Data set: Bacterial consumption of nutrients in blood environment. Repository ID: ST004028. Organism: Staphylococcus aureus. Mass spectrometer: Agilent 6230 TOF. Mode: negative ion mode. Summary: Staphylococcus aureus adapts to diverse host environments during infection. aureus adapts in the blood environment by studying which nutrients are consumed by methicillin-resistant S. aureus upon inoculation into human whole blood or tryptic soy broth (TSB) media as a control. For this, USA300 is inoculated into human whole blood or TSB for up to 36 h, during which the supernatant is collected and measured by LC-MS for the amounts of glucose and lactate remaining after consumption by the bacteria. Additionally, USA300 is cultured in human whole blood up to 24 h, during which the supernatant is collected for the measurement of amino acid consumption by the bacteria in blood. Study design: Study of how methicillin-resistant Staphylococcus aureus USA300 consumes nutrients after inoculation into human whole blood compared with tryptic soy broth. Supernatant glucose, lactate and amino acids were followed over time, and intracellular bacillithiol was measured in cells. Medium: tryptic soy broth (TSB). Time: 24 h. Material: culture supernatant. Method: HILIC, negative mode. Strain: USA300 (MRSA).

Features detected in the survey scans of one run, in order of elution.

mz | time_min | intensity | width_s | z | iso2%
426.124 | 9.37 | 7.8e3 | 9 | - | -
372.142 | 9.37 | 6.7e3 | 4 | - | -
326.095 | 9.37 | 6.3e3 | 22 | - | -
374.069 | 9.37 | 5.5e3 | 14 | - | -
286.950 | 9.37 | 5.2e3 | 16 | - | -
404.140 | 9.38 | 3.5e4 | 9 | 1 | -
622.355 | 9.38 | 8.7e3 | 11 | 1 | -
440.121 | 9.38 | 7.8e3 | 10 | - | -
642.224 | 9.38 | 5.9e3 | 8 | 1 | -
289.118 | 9.40 | 7.6e3 | 11 | - | -
609.246 | 9.40 | 5.5e3 | 22 | - | -
462.101 | 9.40 | 5.5e3 | 8 | - | -
333.139 | 9.42 | 3.3e4 | 9 | 1 | -
555.245 | 9.42 | 1.2e4 | 11 | 1 | -
431.139 | 9.42 | 1.1e4 | 10 | - | -
369.117 | 9.45 | 2.6e4 | 9 | - | -
295.055 | 9.45 | 1.9e4 | 18 | - | -
371.121 | 9.45 | 1.9e4 | 10 | - | -
704.307 | 9.45 | 6.6e3 | 11 | - | -
330.140 | 9.45 | 5.6e3 | 15 | - | -
84.008 | 9.45 | 5.5e3 | 68 | - | -
576.269 | 9.47 | 3.1e4 | 12 | 1 | -
333.078 | 9.47 | 1.6e4 | 18 | - | -
407.167 | 9.47 | 7.9e3 | 37 | - | -
259.103 | 9.47 | 6.6e3 | 11 | - | -
928.363 | 9.47 | 6.3e3 | 13 | 1 | -
884.399 | 9.48 | 2.8e4 | 10 | 1 | 15
417.122 | 9.48 | 2.6e4 | 7 | - | -
569.232 | 9.48 | 1.5e4 | 6 | - | -
584.302 | 9.48 | 1.3e4 | 11 | 1 | -
906.382 | 9.48 | 1.2e4 | 12 | 1 | -
651.223 | 9.48 | 9.8e3 | 10 | 1 | 33
571.236 | 9.48 | 9.4e3 | 7 | 1 | -
366.126 | 9.48 | 9.0e3 | 6 | - | -
448.169 | 9.48 | 7.2e3 | 8 | 1 | -
620.216 | 9.50 | 3.7e4 | 10 | 1 | 8
635.247 | 9.50 | 3.5e4 | 10 | 1 | 16
531.195 | 9.50 | 2.7e4 | 7 | 1 | -
824.382 | 9.50 | 1.6e4 | 9 | 1 | 20
328.089 | 9.50 | 1.5e4 | 8 | - | -
642.202 | 9.50 | 1.1e4 | 8 | - | -
873.345 | 9.50 | 7.6e3 | 10 | 1 | 61
644.246 | 9.50 | 7.1e3 | 13 | - | -
654.292 | 9.50 | 6.4e3 | 10 | 1 | -
719.207 | 9.50 | 6.4e3 | 11 | - | -
693.207 | 9.50 | 5.3e3 | 10 | - | -
522.231 | 9.52 | 1.8e4 | 9 | 1 | -
851.363 | 9.52 | 1.4e4 | 9 | 1 | 24
525.176 | 9.52 | 9.1e3 | 9 | - | -
703.234 | 9.52 | 8.6e3 | 11 | - | -
460.202 | 9.52 | 6.4e3 | 11 | - | -
585.225 | 9.52 | 5.9e3 | 8 | - | -
563.227 | 9.52 | 5.5e3 | 10 | - | -
895.331 | 9.52 | 5.2e3 | 11 | - | -
976.546 | 9.53 | 8.8e3 | 14 | 1 | -
561.249 | 9.55 | 6.3e3 | 7 | - | -
438.233 | 9.55 | 6.1e3 | 14 | - | -
546.260 | 9.55 | 5.1e3 | 13 | - | -
370.122 | 9.57 | 3.8e4 | 11 | - | -
513.267 | 9.57 | 1.6e4 | 7 | - | -
329.146 | 9.57 | 6.0e3 | 20 | - | -
1037.989 | 9.57 | 6.0e3 | 9 | - | -
324.115 | 9.58 | 2.4e4 | 10 | - | -
579.208 | 9.58 | 5.6e3 | 12 | - | -
557.224 | 9.60 | 4.1e4 | 13 | 1 | -
490.240 | 9.60 | 2.6e4 | 9 | 1 | -
581.219 | 9.60 | 1.3e4 | 9 | - | -
516.211 | 9.60 | 1.2e4 | 9 | 1 | -
314.088 | 9.60 | 1.2e4 | 9 | 1 | 42
392.106 | 9.60 | 1.1e4 | 9 | - | -
377.085 | 9.60 | 8.4e3 | 11 | - | -
433.119 | 9.60 | 6.5e3 | 13 | - | -
495.299 | 9.60 | 5.5e3 | 33 | - | -
387.112 | 9.62 | 9.6e3 | 15 | - | -
283.102 | 9.62 | 6.5e3 | 19 | - | -
639.183 | 9.65 | 1.0e4 | 11 | 1 | 27
445.186 | 9.67 | 3.3e4 | 19 | 1 | -
468.177 | 9.67 | 5.4e3 | 20 | - | -
571.197 | 9.68 | 4.0e4 | 8 | 1 | -
322.078 | 9.68 | 2.8e4 | 23 | - | -
810.435 | 9.68 | 2.6e4 | 11 | 1 | -
787.314 | 9.68 | 1.9e4 | 9 | 1 | 16
809.295 | 9.68 | 8.8e3 | 9 | 1 | -
831.277 | 9.68 | 7.5e3 | 9 | - | -
707.168 | 9.68 | 6.7e3 | 9 | - | -
111.879 | 9.68 | 6.6e3 | 8 | - | -
116.927 | 9.70 | 1.2e4 | 123 | - | -
420.172 | 9.70 | 1.1e4 | 19 | 1 | -
491.184 | 9.70 | 8.8e3 | 6 | 1 | -
629.156 | 9.70 | 8.0e3 | 9 | 1 | -
587.171 | 9.70 | 5.7e3 | 11 | - | -
325.084 | 9.73 | 7.2e3 | 9 | - | -
289.114 | 9.73 | 5.5e3 | 12 | - | -
447.000 | 9.73 | 5.3e3 | 39 | - | -
311.024 | 9.73 | 5.2e3 | 89 | - | -
253.093 | 9.75 | 1.8e4 | 19 | 1 | -
881.472 | 9.75 | 1.3e4 | 15 | 1 | 22
207.087 | 9.75 | 1.1e4 | 19 | 1 | -
441.054 | 9.75 | 9.8e3 | 104 | - | -
600.296 | 9.75 | 7.6e3 | 22 | 1 | -
461.201 | 9.75 | 6.8e3 | 7 | 1 | -
555.132 | 9.75 | 5.5e3 | 59 | - | -
499.173 | 9.75 | 5.4e3 | 15 | - | -
333.029 | 9.77 | 2.0e4 | 27 | 1 | -
234.105 | 9.77 | 1.1e4 | 18 | - | -
343.162 | 9.77 | 7.7e3 | 13 | - | -
509.041 | 9.77 | 6.1e3 | 56 | - | -
305.078 | 9.78 | 4.3e4 | 108 | - | -
473.202 | 9.78 | 2.4e4 | 31 | 1 | -
366.136 | 9.78 | 5.4e3 | 10 | - | -
307.074 | 9.78 | 5.3e3 | 8 | - | -
334.032 | 9.78 | 5.1e3 | 9 | - | -
349.102 | 9.80 | 3.6e4 | 34 | 1 | -
1099.577 | 9.80 | 5.8e3 | 15 | 1 | -
1135.553 | 9.82 | 1.2e4 | 16 | 1 | 60
1145.582 | 9.82 | 7.5e3 | 15 | 1 | 29
323.133 | 9.83 | 1.2e4 | 20 | - | -
495.273 | 9.83 | 8.6e3 | 7 | - | -
365.136 | 9.87 | 6.6e3 | 9 | - | -
1037.987 | 9.87 | 5.3e3 | 7 | - | -
251.092 | 9.87 | 5.2e3 | 5 | - | -
112.937 | 9.88 | 1.2e4 | 49 | - | -
755.356 | 9.88 | 1.1e4 | 16 | 1 | -
365.035 | 9.88 | 5.1e3 | 58 | - | -
297.100 | 9.90 | 2.0e4 | 31 | - | -
1021.639 | 9.90 | 7.4e3 | 16 | - | -
127.013 | 9.90 | 5.6e3 | 72 | - | -
668.304 | 9.92 | 7.5e3 | 20 | - | -
417.172 | 9.92 | 5.3e3 | 26 | - | -
548.195 | 9.93 | 2.7e4 | 9 | 1 | -
570.178 | 9.93 | 9.8e3 | 9 | - | -
555.258 | 9.93 | 7.5e3 | 13 | - | -
476.197 | 9.93 | 6.2e3 | 36 | - | -
614.226 | 9.93 | 5.4e3 | 11 | - | -
137.007 | 9.95 | 5.7e3 | 24 | - | -
346.132 | 9.95 | 5.1e3 | 12 | - | -
336.102 | 9.97 | 6.9e3 | 11 | - | -
372.110 | 9.97 | 5.6e3 | 8 | - | -
273.075 | 9.98 | 3.8e4 | 15 | 1 | 38
475.193 | 9.98 | 1.9e4 | 39 | - | -
385.134 | 9.98 | 8.6e3 | 16 | - | -
482.193 | 9.98 | 8.2e3 | 11 | - | -
90.147 | 9.98 | 7.4e3 | 7 | - | -
258.073 | 9.98 | 5.5e3 | 30 | - | -
674.279 | 9.98 | 5.1e3 | 12 | - | -
452.250 | 10.00 | 1.6e4 | 10 | 1 | -
329.145 | 10.00 | 1.4e4 | 11 | - | -
365.128 | 10.00 | 1.1e4 | 9 | - | -
283.103 | 10.00 | 7.5e3 | 15 | - | -
550.181 | 10.00 | 6.0e3 | 8 | - | -
1038.004 | 10.00 | 5.7e3 | 19 | - | -
300.092 | 10.02 | 1.1e4 | 16 | - | -
363.143 | 10.03 | 1.1e4 | 20 | - | -
146.923 | 10.03 | 8.6e3 | 90 | - | -
390.126 | 10.03 | 7.4e3 | 24 | - | -
389.117 | 10.07 | 3.8e4 | 34 | - | -
589.312 | 10.07 | 6.5e3 | 73 | - | -
177.065 | 10.07 | 5.2e3 | 53 | - | -
112.039 | 10.08 | 4.1e4 | 52 | - | -
311.100 | 10.08 | 3.2e4 | 41 | 1 | 36
316.947 | 10.08 | 8.3e3 | 97 | - | -
306.081 | 10.08 | 7.2e3 | 47 | - | -
513.225 | 10.08 | 6.4e3 | 22 | - | -
129.975 | 10.10 | 1.2e4 | 53 | - | -
65.999 | 10.10 | 7.1e3 | 52 | - | -
193.074 | 10.12 | 5.7e3 | 20 | - | -
307.066 | 10.13 | 4.0e4 | 13 | 1 | -
136.861 | 10.13 | 3.8e4 | 84 | - | -
115.920 | 10.13 | 1.4e4 | 108 | - | -
431.173 | 10.13 | 9.5e3 | 13 | - | -
137.968 | 10.13 | 7.5e3 | 105 | - | -
231.046 | 10.13 | 6.1e3 | 13 | - | -
308.074 | 10.13 | 6.1e3 | 18 | - | -
256.067 | 10.13 | 5.2e3 | 13 | - | -
836.429 | 10.15 | 3.8e4 | 11 | 1 | 15
935.520 | 10.15 | 1.3e4 | 10 | 1 | -
696.295 | 10.15 | 1.2e4 | 12 | 1 | -
573.318 | 10.15 | 1.2e4 | 62 | - | -
894.389 | 10.15 | 9.3e3 | 12 | 1 | 50
904.417 | 10.15 | 8.3e3 | 13 | 1 | -
133.923 | 10.15 | 7.5e3 | 112 | - | -
229.046 | 10.17 | 1.8e4 | 11 | - | -
686.268 | 10.17 | 1.4e4 | 11 | 1 | 49
252.097 | 10.17 | 1.1e4 | 13 | - | -
413.127 | 10.17 | 6.4e3 | 8 | - | -
239.981 | 10.17 | 6.0e3 | 72 | - | -
764.282 | 10.17 | 5.8e3 | 12 | 1 | -
447.211 | 10.18 | 1.4e4 | 8 | 1 | -
357.169 | 10.18 | 9.5e3 | 6 | - | -
335.107 | 10.18 | 8.3e3 | 12 | - | -
866.405 | 10.18 | 6.5e3 | 11 | - | -
525.231 | 10.18 | 5.6e3 | 12 | - | -
393.154 | 10.20 | 1.5e4 | 12 | 1 | 42
136.975 | 10.20 | 6.2e3 | 70 | - | -
479.192 | 10.20 | 5.7e3 | 21 | - | -
754.253 | 10.20 | 5.3e3 | 12 | - | -
366.092 | 10.22 | 2.6e4 | 19 | - | -
601.277 | 10.22 | 1.3e4 | 12 | 1 | 26
290.073 | 10.22 | 6.0e3 | 19 | - | -
477.171 | 10.23 | 4.4e4 | 12 | 1 | -
223.082 | 10.23 | 4.3e4 | 18 | - | -
598.283 | 10.23 | 2.6e4 | 10 | 1 | 12
409.182 | 10.23 | 1.2e4 | 14 | 1 | -
620.262 | 10.23 | 5.2e3 | 9 | - | -
495.301 | 10.25 | 7.7e3 | 42 | 1 | 60
291.070 | 10.25 | 7.3e3 | 21 | - | -
141.923 | 10.25 | 6.1e3 | 71 | - | -
1037.994 | 10.27 | 5.1e3 | 6 | - | -
142.927 | 10.28 | 1.1e4 | 115 | - | -
224.085 | 10.28 | 6.0e3 | 20 | - | -
1055.875 | 10.28 | 5.4e3 | 63 | - | -
420.997 | 10.28 | 5.1e3 | 50 | - | -
684.256 | 10.30 | 7.9e3 | 9 | 1 | -
574.320 | 10.30 | 5.6e3 | 58 | - | -
211.969 | 10.30 | 5.4e3 | 60 | - | -
1165.808 | 10.32 | 9.1e3 | 15 | 1 | 62
1021.647 | 10.32 | 6.5e3 | 6 | - | -
694.279 | 10.32 | 6.2e3 | 12 | - | -
343.159 | 10.32 | 5.6e3 | 10 | - | -
142.979 | 10.33 | 1.9e4 | 89 | - | -
431.024 | 10.33 | 9.3e3 | 102 | - | -
571.496 | 10.33 | 8.9e3 | 66 | 1 | -
360.108 | 10.33 | 8.3e3 | 45 | - | -
357.133 | 10.33 | 6.3e3 | 27 | - | -
238.985 | 10.33 | 6.0e3 | 75 | - | -
381.136 | 10.33 | 5.5e3 | 9 | - | -
327.070 | 10.35 | 1.5e4 | 17 | - | -
379.138 | 10.35 | 1.4e4 | 11 | - | -
248.039 | 10.35 | 7.8e3 | 76 | - | -
566.256 | 10.35 | 6.3e3 | 13 | - | -
251.088 | 10.35 | 6.2e3 | 8 | - | -
351.106 | 10.35 | 6.1e3 | 4 | - | -
296.891 | 10.35 | 5.6e3 | 30 | - | -
286.949 | 10.37 | 2.6e4 | 48 | - | -
463.183 | 10.37 | 1.2e4 | 23 | 1 | -
349.126 | 10.38 | 1.0e4 | 12 | - | -
182.029 | 10.38 | 7.8e3 | 55 | - | -
124.954 | 10.38 | 5.1e3 | 106 | - | -
157.009 | 10.40 | 8.6e3 | 72 | - | -
160.914 | 10.40 | 6.3e3 | 61 | - | -
1065.926 | 10.42 | 1.1e4 | 77 | - | -
204.970 | 10.42 | 1.1e4 | 98 | - | -
186.001 | 10.42 | 8.4e3 | 50 | - | -
353.009 | 10.42 | 7.8e3 | 55 | - | -
138.860 | 10.42 | 6.3e3 | 97 | - | -
257.938 | 10.42 | 6.2e3 | 31 | - | -
353.060 | 10.42 | 5.6e3 | 16 | - | -
208.932 | 10.43 | 2.1e4 | 52 | - | -
146.965 | 10.43 | 1.4e4 | 26 | - | -
218.962 | 10.43 | 1.2e4 | 47 | - | -
355.006 | 10.43 | 6.5e3 | 95 | - | -
279.081 | 10.45 | 1.2e4 | 21 | - | -
376.097 | 10.45 | 5.9e3 | 20 | - | -
306.085 | 10.45 | 5.8e3 | 17 | - | -
136.886 | 10.47 | 2.5e4 | 95 | - | -
155.011 | 10.47 | 2.2e4 | 73 | 1 | -
595.142 | 10.47 | 1.1e4 | 11 | 1 | -
296.979 | 10.47 | 8.8e3 | 55 | - | -
403.181 | 10.47 | 8.7e3 | 17 | - | -
153.973 | 10.47 | 5.2e3 | 35 | - | -
454.183 | 10.48 | 3.3e4 | 20 | 1 | -
296.053 | 10.48 | 9.7e3 | 20 | - | -
201.063 | 10.48 | 7.4e3 | 16 | - | -
578.283 | 10.48 | 6.1e3 | 18 | - | -
323.072 | 10.48 | 5.6e3 | 26 | - | -
262.089 | 10.48 | 5.4e3 | 15 | - | -
376.166 | 10.50 | 2.3e4 | 17 | 1 | 39
174.044 | 10.50 | 1.2e4 | 18 | - | -
135.894 | 10.50 | 7.9e3 | 39 | - | -
252.061 | 10.52 | 3.0e4 | 20 | - | -
184.073 | 10.52 | 1.6e4 | 21 | 1 | 41
386.194 | 10.52 | 7.3e3 | 18 | - | -
485.200 | 10.52 | 6.2e3 | 13 | - | -
176.042 | 10.53 | 8.4e3 | 20 | - | -
254.058 | 10.55 | 1.0e4 | 25 | - | -
983.994 | 10.55 | 6.7e3 | 139 | - | -
83.975 | 10.55 | 6.4e3 | 75 | - | -
194.102 | 10.57 | 2.0e4 | 20 | - | -
353.181 | 10.58 | 1.1e4 | 10 | - | -
507.146 | 10.58 | 7.1e3 | 10 | - | -
461.141 | 10.58 | 6.9e3 | 11 | - | -
268.035 | 10.58 | 6.2e3 | 27 | - | -
418.180 | 10.58 | 5.2e3 | 14 | - | -
393.152 | 10.60 | 3.4e4 | 8 | 1 | -
631.250 | 10.60 | 1.6e4 | 9 | 1 | -
111.876 | 10.60 | 6.3e3 | 13 | - | -
432.137 | 10.60 | 6.2e3 | 9 | 1 | -
591.282 | 10.60 | 5.3e3 | 8 | - | -
362.146 | 10.62 | 3.0e4 | 11 | 1 | -
741.323 | 10.62 | 8.6e3 | 10 | 1 | 26
391.155 | 10.62 | 7.2e3 | 10 | - | -
319.126 | 10.62 | 5.9e3 | 11 | - | -
763.304 | 10.62 | 5.3e3 | 7 | - | -
158.990 | 10.63 | 1.5e4 | 184 | - | -
398.124 | 10.63 | 1.4e4 | 11 | 1 | 43
467.174 | 10.63 | 5.5e3 | 9 | - | -
425.077 | 10.63 | 5.1e3 | 7 | - | -
665.302 | 10.65 | 1.1e4 | 9 | 1 | 48
734.264 | 10.65 | 1.0e4 | 9 | 1 | 40
90.148 | 10.65 | 7.3e3 | 7 | - | -
609.157 | 10.65 | 6.5e3 | 10 | - | -
698.287 | 10.65 | 6.2e3 | 9 | - | -
250.093 | 10.67 | 3.4e4 | 10 | 1 | -
571.130 | 10.67 | 1.8e4 | 8 | 1 | -
297.098 | 10.67 | 1.1e4 | 5 | - | -
600.242 | 10.67 | 5.5e3 | 14 | - | -
958.972 | 10.70 | 2.1e4 | 139 | - | -
718.271 | 10.70 | 5.6e3 | 11 | - | -
309.154 | 10.72 | 9.5e3 | 11 | - | -
406.149 | 10.73 | 1.1e4 | 8 | - | -
1037.991 | 10.73 | 6.1e3 | 50 | - | -
162.838 | 10.75 | 1.2e4 | 51 | - | -
407.166 | 10.75 | 1.1e4 | 21 | - | -
112.937 | 10.75 | 1.1e4 | 20 | - | -
618.672 | 10.75 | 7.5e3 | 47 | 2 | -
441.209 | 10.75 | 6.8e3 | 12 | - | -
238.986 | 10.75 | 5.5e3 | 14 | - | -
732.299 | 10.77 | 1.1e4 | 6 | 1 | -
357.041 | 10.77 | 9.7e3 | 48 | - | -
590.196 | 10.77 | 9.5e3 | 7 | - | -
90.153 | 10.77 | 7.5e3 | 7 | - | -
568.214 | 10.78 | 3.3e4 | 6 | 1 | 38
566.257 | 10.78 | 1.4e4 | 7 | 1 | -
770.342 | 10.78 | 1.2e4 | 5 | 1 | -
486.186 | 10.78 | 6.5e3 | 8 | - | -
350.103 | 10.78 | 6.3e3 | 8 | - | -
967.397 | 10.80 | 3.0e4 | 6 | 1 | 14
945.416 | 10.80 | 1.8e4 | 7 | 1 | -
705.330 | 10.80 | 1.0e4 | 7 | 1 | -
310.114 | 10.82 | 2.4e4 | 8 | - | -
264.109 | 10.82 | 1.8e4 | 8 | 1 | -
535.207 | 10.82 | 7.6e3 | 8 | - | -
329.145 | 10.82 | 5.5e3 | 24 | - | -
297.103 | 10.83 | 2.0e4 | 4 | - | -
513.221 | 10.83 | 1.6e4 | 8 | 1 | -
333.084 | 10.83 | 7.3e3 | 8 | - | -
557.187 | 10.83 | 6.1e3 | 4 | - | -
358.046 | 10.83 | 5.6e3 | 10 | - | -
368.075 | 10.83 | 5.3e3 | 7 | - | -
768.895 | 10.85 | 9.3e3 | 10 | 2 | -
355.062 | 10.85 | 7.1e3 | 6 | - | -
420.164 | 10.87 | 1.7e4 | 7 | 1 | 81
90.148 | 10.87 | 7.5e3 | 13 | - | -
277.106 | 10.88 | 2.2e4 | 5 | 1 | 43
355.122 | 10.88 | 1.7e4 | 7 | - | -
479.227 | 10.88 | 1.3e4 | 7 | - | -
720.302 | 10.90 | 1.4e4 | 9 | 1 | -
842.229 | 10.92 | 5.9e3 | 9 | - | -
761.366 | 10.92 | 5.5e3 | 6 | - | -
818.406 | 10.93 | 4.3e4 | 6 | 1 | 20
648.296 | 10.93 | 3.4e4 | 6 | 1 | -
840.390 | 10.93 | 1.9e4 | 6 | 1 | 19
678.277 | 10.93 | 1.6e4 | 6 | 1 | -
160.841 | 10.93 | 1.2e4 | 52 | - | -
716.283 | 10.93 | 1.2e4 | 7 | 1 | -
706.255 | 10.93 | 1.1e4 | 6 | 1 | 55
774.242 | 10.93 | 9.8e3 | 7 | 1 | 51
1183.608 | 10.93 | 9.8e3 | 4 | 1 | -
670.278 | 10.93 | 9.8e3 | 7 | 1 | -
784.270 | 10.93 | 8.2e3 | 6 | - | -
696.230 | 10.93 | 7.5e3 | 7 | - | -
898.345 | 10.93 | 5.9e3 | 8 | 1 | -
1161.627 | 10.93 | 5.8e3 | 4 | - | -
764.214 | 10.93 | 5.6e3 | 7 | - | -
686.257 | 10.95 | 8.3e3 | 5 | 2 | -
493.242 | 10.97 | 7.9e3 | 7 | - | -
697.239 | 10.97 | 6.2e3 | 8 | 2 | -
291.121 | 10.98 | 1.7e4 | 7 | 1 | 42
369.137 | 10.98 | 1.3e4 | 6 | - | -
351.083 | 10.98 | 6.7e3 | 29 | - | -
571.130 | 10.98 | 6.6e3 | 6 | - | -
104.953 | 11.00 | 2.3e4 | 95 | - | -
500.184 | 11.00 | 9.9e3 | 13 | 1 | -
424.167 | 11.02 | 5.8e3 | 24 | 1 | -
374.906 | 11.02 | 5.6e3 | 27 | - | -
136.863 | 11.03 | 2.9e4 | 23 | - | -
164.946 | 11.03 | 2.6e4 | 62 | - | -
154.973 | 11.03 | 1.1e4 | 96 | - | -
112.937 | 11.03 | 9.8e3 | 8 | - | -
420.997 | 11.03 | 5.1e3 | 19 | - | -
651.346 | 11.05 | 1.9e4 | 6 | 1 | -
129.975 | 11.05 | 1.2e4 | 23 | - | -
411.055 | 11.05 | 8.7e3 | 82 | - | -
254.915 | 11.05 | 5.1e3 | 7 | - | -
497.171 | 11.07 | 4.2e4 | 39 | 1 | 17
119.946 | 11.07 | 1.9e4 | 27 | - | -
94.924 | 11.07 | 1.3e4 | 86 | - | -
363.037 | 11.07 | 1.1e4 | 103 | - | -
270.955 | 11.07 | 8.6e3 | 44 | - | -
306.082 | 11.07 | 5.7e3 | 44 | - | -
577.027 | 11.07 | 5.5e3 | 26 | - | -
555.133 | 11.07 | 5.2e3 | 41 | - | -
238.983 | 11.07 | 5.1e3 | 28 | - | -
172.940 | 11.08 | 2.5e4 | 27 | - | -
232.934 | 11.08 | 7.1e3 | 29 | - | -
499.011 | 11.08 | 6.8e3 | 99 | - | -
357.131 | 11.08 | 5.5e3 | 39 | - | -
208.932 | 11.10 | 2.3e4 | 19 | - | -
238.930 | 11.10 | 9.8e3 | 27 | - | -
98.957 | 11.10 | 9.5e3 | 55 | - | -
